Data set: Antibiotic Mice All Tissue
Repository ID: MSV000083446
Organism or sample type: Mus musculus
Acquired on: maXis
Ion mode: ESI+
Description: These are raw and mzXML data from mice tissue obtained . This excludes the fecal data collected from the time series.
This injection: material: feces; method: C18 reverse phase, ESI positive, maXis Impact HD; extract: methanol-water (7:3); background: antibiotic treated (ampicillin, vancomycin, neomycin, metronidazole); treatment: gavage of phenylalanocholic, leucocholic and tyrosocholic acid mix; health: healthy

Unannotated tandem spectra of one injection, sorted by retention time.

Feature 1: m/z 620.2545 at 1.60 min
540.007:100 477.990:36 558.014:28 393.972:21 413.976:16 455.986:14 415.972:13 541.006:13 475.992:13 457.983:10 331.948:10 478.994:9 125.992:6 290.927:5 248.912:5 204.968:5 351.957:5 353.958:4 539.891:4 559.017:4 416.971:4 414.979:4 291.935:4 208.968:4 349.955:3 267.944:3 352.941:3 309.952:3

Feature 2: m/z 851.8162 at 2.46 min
274.090:100 366.143:71 204.084:56 292.101:54 229.152:27 275.094:23 256.085:12 167.032:12 186.077:11 367.140:10 168.063:9 138.052:9 276.090:9 657.242:8 197.041:7 208.061:5 126.054:5 198.049:5 231.161:5 293.105:5 205.095:5 658.235:5 232.086:4 357.226:4 116.071:4 528.176:4 528.220:4 487.676:3

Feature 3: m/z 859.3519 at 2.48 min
204.086:100 163.061:47 704.344:44 366.138:35 173.091:20 705.349:17 528.187:17 325.109:16 168.064:12 367.138:11 205.089:9 274.090:9 145.050:9 532.266:8 690.234:7 454.212:7 126.050:6 186.075:6 292.101:6 138.055:5 501.276:5 455.210:5 329.181:5 454.716:5 706.352:5 274.134:5 852.304:4 535.244:3

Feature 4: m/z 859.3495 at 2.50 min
204.085:100 704.344:73 163.059:57 366.137:48 173.091:25 705.348:22 325.113:21 528.190:18 454.221:16 532.260:16 145.049:13 501.266:11 205.089:10 168.064:9 535.243:9 690.242:8 367.140:8 706.359:8 274.139:8 852.295:7 186.075:7 431.209:6 691.247:5 535.746:5 529.192:5 138.053:5 127.039:4 164.062:4

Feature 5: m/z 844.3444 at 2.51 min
204.086:100 163.061:50 366.141:48 704.345:45 705.346:24 173.092:20 205.089:16 168.068:14 325.113:11 528.188:10 145.052:9 295.103:9 274.143:9 532.262:8 138.055:7 454.214:7 454.711:7 126.053:6 367.147:6 186.074:5 704.095:5 487.165:5 204.052:5 690.252:5 120.071:5 241.061:4 106.048:4 455.214:4

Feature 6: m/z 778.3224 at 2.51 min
204.085:100 704.350:34 366.137:23 173.093:21 163.059:20 705.347:15 145.047:11 186.074:11 325.115:10 168.066:10 431.218:9 138.056:9 532.261:8 528.195:8 205.091:7 274.138:7 706.359:7 85.030:6 367.135:6 454.720:6 735.346:5 164.069:5 454.228:5 329.189:4 501.285:4 533.256:4 501.250:4 126.056:4

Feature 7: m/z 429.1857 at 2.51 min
136.063:100 144.067:46 98.061:16 166.090:14 145.072:14 137.064:8 120.077:8 97.031:8 156.078:8 136.036:7 116.067:7 134.024:7 281.119:6 239.119:6 224.117:6 112.074:5 129.101:5 148.042:5 146.059:5 188.068:5 117.071:5 152.072:5 176.074:5 274.108:5 199.072:4 151.101:4 162.057:4 203.118:4

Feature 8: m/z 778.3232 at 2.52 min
204.086:100 704.346:39 163.059:31 173.092:31 366.139:27 705.350:15 186.074:13 168.065:12 532.262:12 205.087:10 126.055:10 501.265:10 145.049:10 138.055:8 274.140:6 431.209:6 325.110:5 528.193:5 533.263:5 329.184:5 174.094:4 502.270:4 127.039:4 735.350:4 706.358:3 206.088:3 144.066:3 736.336:2

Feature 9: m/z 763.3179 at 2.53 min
204.086:100 704.345:44 173.091:32 163.059:26 366.135:20 168.066:14 705.347:14 274.141:12 145.050:11 532.262:10 138.053:9 528.188:8 367.140:7 329.182:7 431.214:7 501.262:7 205.087:6 533.273:5 206.090:5 502.267:5 295.097:5 85.027:4 186.074:4 115.037:4 187.069:4 706.351:4 127.039:4 133.052:3

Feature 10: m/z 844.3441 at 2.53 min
204.087:100 163.059:53 704.346:46 173.092:27 366.136:27 528.190:23 325.110:19 705.352:16 145.049:15 168.065:14 295.098:11 138.055:11 274.141:10 454.229:9 186.078:7 501.260:7 205.090:6 690.239:6 368.132:6 296.100:6 367.149:6 532.262:5 206.095:5 431.214:5 649.264:4 127.033:4 307.101:4 535.253:4

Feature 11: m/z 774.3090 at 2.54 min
204.086:100 704.346:39 173.091:36 163.059:35 366.142:25 274.135:18 145.051:14 532.265:11 186.073:10 138.054:10 168.063:9 431.213:8 501.265:7 126.054:7 705.350:7 690.246:6 127.036:6 325.115:5 704.277:4 528.197:4 535.746:4 650.334:3 726.338:3 296.121:3 228.131:3 532.209:3 169.071:3 295.092:3

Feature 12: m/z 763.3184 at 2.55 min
204.086:100 163.060:38 704.345:36 173.091:29 366.140:19 186.075:16 532.262:15 168.065:13 138.054:12 274.140:9 205.090:9 145.048:9 126.055:7 705.351:7 501.266:7 431.218:6 367.133:6 295.101:4 528.185:4 735.335:4 533.267:4 242.076:3 690.246:3 329.178:3 706.354:3 164.068:3 228.134:3 502.271:3

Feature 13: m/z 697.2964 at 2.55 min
204.085:100 173.091:40 168.067:26 208.059:25 366.131:21 205.094:21 316.079:19 228.133:16 274.137:16 138.054:15 163.057:15 186.071:15 532.266:15 352.098:15 368.115:14 126.057:13 324.141:13 298.070:12 329.177:11 145.050:11 127.038:11 501.267:10 431.223:9 270.075:8 334.097:8 325.143:8 492.186:8 190.046:7

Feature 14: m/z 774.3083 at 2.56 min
204.088:100 173.091:63 366.137:41 704.347:40 532.256:33 163.061:31 274.135:25 168.064:20 324.134:20 528.199:14 145.049:13 501.268:13 138.054:12 726.338:11 126.057:10 163.041:10 211.058:10 431.225:10 529.187:10 650.322:9 705.360:8 368.127:8 347.097:7 127.039:7 535.743:7 705.324:7 317.084:7 186.075:6

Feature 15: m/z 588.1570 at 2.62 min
246.040:100 200.037:66 132.012:19 217.114:18 228.026:14 201.121:13 213.123:13 188.004:13 215.139:13 162.021:11 323.129:10 126.039:9 247.051:9 147.115:9 248.040:8 199.995:8 381.129:8 333.067:7 185.095:7 350.110:7 182.027:7 202.040:7 190.002:7 327.150:7 312.180:7 329.124:7 403.171:7 146.058:7

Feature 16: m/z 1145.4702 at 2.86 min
497.257:100 498.259:24 659.333:16 821.371:15 659.316:14 461.245:14 1145.476:12 233.144:10 204.087:10 623.292:8 499.256:6 366.141:6 822.375:6 499.204:4 661.317:4 660.311:4 265.120:4 984.395:4 275.104:4 348.108:4 860.293:4 850.294:4 589.086:3 819.288:3 493.172:3 872.308:3 461.069:3 529.182:3

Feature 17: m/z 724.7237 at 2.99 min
144.101:100 100.075:44 118.087:21 100.110:14 310.175:8 145.104:8 204.085:7 127.038:6 101.114:6 217.116:6 83.051:5 626.274:5 245.101:5 722.338:5 84.053:5 333.154:5 151.035:5 213.127:5 126.096:4 508.210:4 183.112:4 329.071:4 378.155:4 427.108:4 163.073:4 440.191:4 563.322:4 259.100:4

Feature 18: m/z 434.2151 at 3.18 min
221.127:100 120.082:57 213.120:24 116.072:16 262.150:16 158.094:16 177.101:16 249.124:14 375.224:12 101.073:12 222.133:12 245.080:10 176.105:10 286.136:10 175.114:9 86.098:9 299.117:8 245.124:8 227.070:8 173.094:8 201.127:8 197.128:8 107.049:8 178.077:8 113.072:8 239.117:8 271.137:8 359.171:8

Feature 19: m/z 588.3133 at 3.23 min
213.125:100 310.173:55 166.061:27 279.145:20 116.072:16 167.063:13 268.079:13 215.137:13 261.128:13 311.175:12 147.078:11 251.151:11 146.054:10 126.059:10 138.069:9 243.125:8 177.060:8 196.117:8 195.110:8 287.190:7 203.096:7 245.139:7 227.108:7 230.138:7 262.105:7 374.188:7 155.084:6 196.074:6

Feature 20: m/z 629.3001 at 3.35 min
213.123:100 310.173:18 214.126:12 162.055:11 626.315:10 301.111:10 177.057:9 116.069:9 428.202:8 190.048:8 103.108:8 208.068:7 264.080:7 388.162:7 596.255:6 121.030:6 217.107:6 285.030:6 591.259:6 263.034:6 428.246:6 484.228:6 207.060:5 302.191:5 336.171:5 540.171:5 592.258:5 86.097:5

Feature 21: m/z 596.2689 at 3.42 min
177.055:100 156.077:57 110.073:28 265.152:23 355.081:23 422.096:15 439.101:15 116.072:13 162.057:12 181.051:12 177.031:12 213.120:12 179.083:11 457.117:11 529.136:11 421.090:10 409.092:10 559.125:10 167.066:10 116.055:10 458.110:9 173.092:8 469.116:8 117.034:8 203.075:8 541.135:8 382.125:7 385.092:7

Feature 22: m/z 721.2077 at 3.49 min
190.050:100 162.053:80 208.060:53 334.093:25 493.288:12 127.040:11 191.062:9 191.046:9 352.105:9 292.203:8 622.044:7 316.086:7 288.086:7 192.070:6 188.030:6 252.083:6 209.062:6 280.080:6 122.086:6 229.160:6 298.070:5 481.122:5 110.059:5 583.268:5 177.057:5 106.029:5 157.101:5 183.146:5

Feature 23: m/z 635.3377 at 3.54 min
263.139:100 199.144:67 227.138:54 265.154:44 116.071:40 295.162:38 120.082:34 323.158:28 374.210:22 177.055:21 215.143:19 187.145:18 293.144:17 313.178:16 264.149:16 221.131:16 207.069:14 228.144:13 359.184:13 281.142:12 127.037:11 440.223:10 329.130:10 162.056:9 311.160:9 169.131:9 157.128:8 155.116:8

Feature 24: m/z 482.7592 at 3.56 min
187.143:100 215.138:81 425.216:29 209.080:28 177.051:19 86.097:19 213.085:15 136.074:13 216.145:12 188.145:12 210.087:11 116.067:10 120.077:10 322.216:9 181.088:9 209.132:9 149.060:9 175.119:8 176.088:8 426.210:8 308.196:8 147.043:8 467.311:7 185.171:7 213.121:7 125.061:6 199.190:6 207.089:6

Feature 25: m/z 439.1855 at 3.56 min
323.093:100 184.073:76 201.054:66 291.063:41 265.089:37 263.071:36 256.061:35 202.055:35 147.045:25 422.165:19 324.088:16 185.074:16 204.102:15 177.055:14 206.111:14 220.144:14 297.113:14 104.103:13 187.111:12 423.161:12 282.090:12 264.074:11 203.118:11 171.080:10 244.061:10 132.064:10 175.123:10 309.109:10

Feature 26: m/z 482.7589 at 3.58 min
187.143:100 308.197:63 177.053:59 215.136:41 220.095:30 209.078:21 188.148:17 322.209:16 291.169:14 425.212:12 178.056:10 234.112:10 290.187:10 226.115:9 237.130:9 175.114:9 309.197:8 136.076:7 426.196:7 248.122:6 187.109:6 211.140:6 86.098:5 145.023:5 258.144:5 240.106:5 373.184:5 213.126:5

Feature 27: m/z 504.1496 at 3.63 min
162.055:100 190.050:23 208.060:15 163.057:14 245.152:11 251.139:7 136.078:7 132.067:6 191.051:6 211.144:5 213.120:5 109.031:5 147.112:5 146.058:5 209.064:5 290.186:5 165.062:5 245.126:4 185.068:4 226.029:4 331.206:4 144.044:4 484.168:4 187.120:4 158.094:3 84.085:3 246.158:3 273.145:3

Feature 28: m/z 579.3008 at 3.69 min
176.091:100 289.176:69 263.142:47 317.170:34 159.074:27 162.055:26 177.055:23 147.110:20 120.080:18 110.073:17 203.100:15 282.136:15 198.089:13 130.088:12 292.144:12 197.102:12 260.195:12 215.141:11 233.161:11 384.167:11 219.116:10 271.161:10 169.098:10 290.175:10 127.084:9 204.107:9 217.134:9 130.063:9

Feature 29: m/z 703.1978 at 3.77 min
190.051:100 162.056:78 208.062:33 192.068:31 146.061:26 116.071:16 316.083:15 229.121:14 162.030:13 334.092:13 300.085:13 270.074:13 181.047:12 147.042:12 174.048:11 213.119:11 177.054:11 352.096:11 209.062:10 215.138:10 136.075:10 183.111:9 207.058:7 191.054:7 233.164:7 282.162:7 312.031:7 345.105:7

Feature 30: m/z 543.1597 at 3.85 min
146.059:100 174.055:33 162.053:17 192.062:8 177.054:7 147.059:6 190.048:6 191.072:5 193.067:5 112.088:4 229.118:3 163.060:3 234.085:3 207.063:3 377.254:3 205.108:3 231.137:3 385.277:3 196.143:3 249.129:3 312.174:3 213.123:3 155.084:3 204.097:3 225.123:3 112.110:3 185.060:3 191.050:3

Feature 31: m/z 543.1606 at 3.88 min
146.059:100 174.055:25 192.065:17 162.051:17 147.063:13 177.054:11 191.069:8 207.064:7 163.061:6 187.107:6 204.096:5 151.041:5 239.171:5 193.091:5 252.066:5 109.029:5 110.073:5 128.042:4 340.143:4 113.111:4 182.118:4 148.071:4 185.174:4 120.082:4 287.127:4 447.214:3 321.204:3 144.098:3

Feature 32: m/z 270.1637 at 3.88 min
147.043:100 191.068:53 119.050:24 155.115:23 163.072:20 112.113:18 148.047:16 150.068:15 165.091:8 164.076:7 120.058:7 204.102:7 248.124:6 192.073:5 91.054:5 133.099:4 110.097:4 155.078:4 105.071:4 156.125:4 106.071:3 132.051:3 136.095:3 184.024:3 146.025:3 180.086:3 110.071:3 153.106:3

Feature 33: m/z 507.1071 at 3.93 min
228.048:100 256.042:36 331.067:17 229.050:15 274.048:13 177.053:11 215.136:9 463.267:7 147.048:7 207.066:7 171.110:6 213.121:6 416.269:6 163.127:6 181.049:5 289.094:5 226.073:5 137.098:5 230.046:5 372.268:5 130.050:5 86.095:5 270.110:4 333.119:4 102.091:4 170.082:4 504.268:4 227.996:4

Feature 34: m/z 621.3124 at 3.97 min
540.007:100 218.101:61 477.991:47 558.020:36 331.185:35 263.136:28 413.983:23 393.971:22 359.178:20 415.972:15 475.994:14 541.008:13 120.080:12 455.994:10 351.962:10 313.177:9 116.071:9 323.154:8 177.057:8 332.186:7 290.929:7 311.160:6 289.935:6 341.170:6 207.063:6 331.951:6 395.967:5 220.114:5

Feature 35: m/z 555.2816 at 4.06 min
136.039:100 265.153:30 137.042:14 511.253:14 555.280:12 221.130:12 512.261:7 266.160:5 293.148:4 177.053:4 138.046:4 397.196:4 170.116:4 204.100:4 227.141:3 198.092:3 249.124:3 412.210:3 203.083:3 264.120:3 108.038:3 147.058:3 212.140:3 130.061:3 184.076:3 86.094:3 207.069:3 207.129:3

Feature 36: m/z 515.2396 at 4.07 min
177.054:100 178.058:21 145.026:19 271.058:17 162.056:11 321.180:11 120.079:9 190.050:7 248.125:5 339.197:5 149.059:5 133.098:5 205.084:4 117.031:4 183.114:4 305.144:4 195.095:4 126.018:4 250.121:4 322.167:3 110.072:3 213.121:3 340.191:3 156.075:3 207.117:3 249.130:3 189.126:3 222.120:3

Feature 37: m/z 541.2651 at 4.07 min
251.138:100 166.047:57 252.169:21 541.260:21 126.055:18 279.133:17 177.049:15 120.048:13 108.046:13 144.101:13 252.137:12 110.073:12 207.080:10 173.131:9 179.109:9 264.141:9 138.063:9 98.097:9 307.976:9 145.020:8 157.129:8 293.040:8 163.088:8 227.118:8 109.036:8 444.199:8 190.036:7 315.156:7

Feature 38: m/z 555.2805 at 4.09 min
136.039:100 265.154:30 221.130:20 177.054:11 134.056:10 555.278:9 137.044:9 199.109:8 268.164:7 247.145:7 511.254:7 293.146:7 450.292:7 249.124:6 146.057:6 290.059:6 170.125:6 337.065:6 120.075:6 398.225:6 369.172:6 271.194:5 302.142:5 147.038:5 132.063:5 113.020:5 324.176:5 103.053:5

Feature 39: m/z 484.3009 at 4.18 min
177.053:100 484.298:70 110.073:47 156.077:46 438.306:32 137.062:25 98.985:17 145.028:16 95.062:15 420.278:12 439.297:12 466.297:11 173.133:10 112.086:10 178.057:10 97.102:8 293.209:8 440.319:7 162.053:7 244.120:6 157.078:6 175.071:5 173.028:5 173.111:5 213.101:5 146.029:5 97.030:5 199.104:5

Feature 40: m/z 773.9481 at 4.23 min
480.278:100 481.281:25 462.265:20 498.293:20 516.294:8 463.274:7 482.272:6 355.262:6 337.252:5 499.288:4 126.024:4 500.291:3 517.298:3 464.266:2 177.055:2 483.282:1 356.268:1 338.247:1 465.261:1 334.094:1 207.068:1

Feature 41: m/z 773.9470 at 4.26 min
480.278:100 462.266:24 498.289:22 481.279:22 126.020:12 516.297:8 463.269:7 499.287:7 482.275:5 215.142:4 500.288:4 263.142:3 337.253:3 355.262:3 483.274:3 208.067:3 356.265:2 184.077:2 462.200:2 213.137:2 518.305:2 517.311:2 324.104:1 478.258:1 288.136:1 347.183:1 122.010:1 302.172:1

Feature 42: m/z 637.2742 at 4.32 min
177.055:100 145.027:16 162.056:10 263.147:9 178.065:8 147.040:8 116.068:8 117.026:7 206.053:6 137.060:6 319.248:5 120.077:5 265.150:5 542.255:5 259.141:5 230.086:5 290.079:5 148.001:5 344.191:5 174.060:5 146.034:5 463.194:5 145.060:5 147.122:5 157.053:4 175.039:4 303.033:4 109.067:4

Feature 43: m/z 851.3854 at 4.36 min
177.055:100 265.156:68 441.203:43 411.190:33 235.143:32 266.155:18 442.206:18 207.067:14 291.142:10 236.148:8 412.197:7 145.029:7 265.124:7 480.277:6 178.057:6 162.055:6 462.270:5 215.140:5 208.066:4 217.127:4 192.065:4 463.196:4 261.066:4 424.060:4 120.078:4 264.049:4 712.388:3 336.111:3

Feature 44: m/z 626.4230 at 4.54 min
623.032:100 624.042:30 191.070:18 541.014:16 462.262:7 168.005:6 200.072:6 291.183:6 559.017:6 130.068:5 217.086:5 149.058:5 560.047:5 137.059:5 540.005:5 497.009:5 165.090:5 181.051:4 477.997:4 331.949:4 542.003:4 336.236:4 191.048:4 173.056:4 216.139:4 197.127:4 415.971:4 95.086:4

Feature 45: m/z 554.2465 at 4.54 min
554.242:100 536.238:16 116.069:7 295.180:6 552.323:6 519.224:5 213.122:5 551.315:5 155.009:5 242.125:5 131.052:5 211.141:5 177.047:4 244.126:4 338.262:4 296.163:4 147.989:4 203.110:4 537.239:4 191.066:4 500.204:4 123.117:4 225.074:4 298.198:4 234.147:4 147.126:3 99.046:3 258.189:3

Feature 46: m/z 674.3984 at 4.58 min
187.140:100 215.136:69 462.269:28 287.174:14 177.059:13 147.111:12 157.131:12 263.134:12 165.091:11 185.128:10 443.349:10 188.147:10 353.271:9 86.091:9 215.109:8 495.306:8 560.249:8 498.272:7 610.161:7 402.170:7 172.078:7 425.339:7 142.127:7 191.180:7 499.311:7 166.086:7 213.109:7 578.270:7

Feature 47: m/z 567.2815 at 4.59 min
261.123:100 177.054:23 120.081:22 262.122:17 116.068:15 516.191:14 277.152:10 284.145:10 565.372:10 313.194:9 97.066:9 184.069:9 197.102:9 200.109:9 259.120:8 162.054:8 263.130:8 151.037:8 199.162:7 363.118:7 192.070:7 198.112:7 310.194:7 275.196:7 208.059:7 211.094:6 326.121:6 107.047:6

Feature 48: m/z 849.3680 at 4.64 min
177.055:100 439.183:81 147.043:46 585.225:46 323.088:45 615.231:34 413.270:26 440.190:25 411.189:22 616.239:16 326.226:14 586.234:14 265.152:14 557.236:13 308.221:12 412.194:12 437.161:10 235.142:10 178.055:8 465.167:8 849.369:8 218.123:8 282.178:7 423.165:7 146.057:6 334.093:6 207.070:5 587.233:5

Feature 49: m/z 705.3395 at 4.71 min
208.059:100 162.053:34 190.050:31 209.061:26 126.020:19 177.055:18 337.252:13 462.264:13 480.271:13 228.110:9 197.078:9 187.133:8 249.150:8 146.061:8 331.064:7 120.081:7 247.096:7 355.278:7 127.043:7 147.044:6 189.170:6 330.093:6 343.184:6 203.074:6 213.160:6 192.062:6 329.051:6 305.155:5

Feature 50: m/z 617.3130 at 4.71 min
468.251:100 469.254:43 450.237:34 207.115:28 204.102:24 615.285:21 337.107:20 334.176:19 147.043:18 275.175:18 235.104:16 263.137:14 438.238:13 292.206:11 451.233:11 355.118:11 177.054:10 120.079:8 259.171:7 261.120:7 615.360:7 305.077:6 614.280:6 614.305:6 201.057:6 322.213:6 405.211:6 276.181:5

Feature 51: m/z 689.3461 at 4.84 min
192.066:100 174.056:48 146.059:37 462.264:35 126.020:30 480.279:16 159.117:12 193.066:12 481.285:11 337.251:11 463.274:10 207.063:9 355.261:9 263.141:8 184.076:7 512.313:7 175.047:7 141.019:7 271.176:7 400.248:6 213.128:6 193.152:6 243.171:6 147.066:6 177.045:5 156.159:5 208.057:5 300.186:5
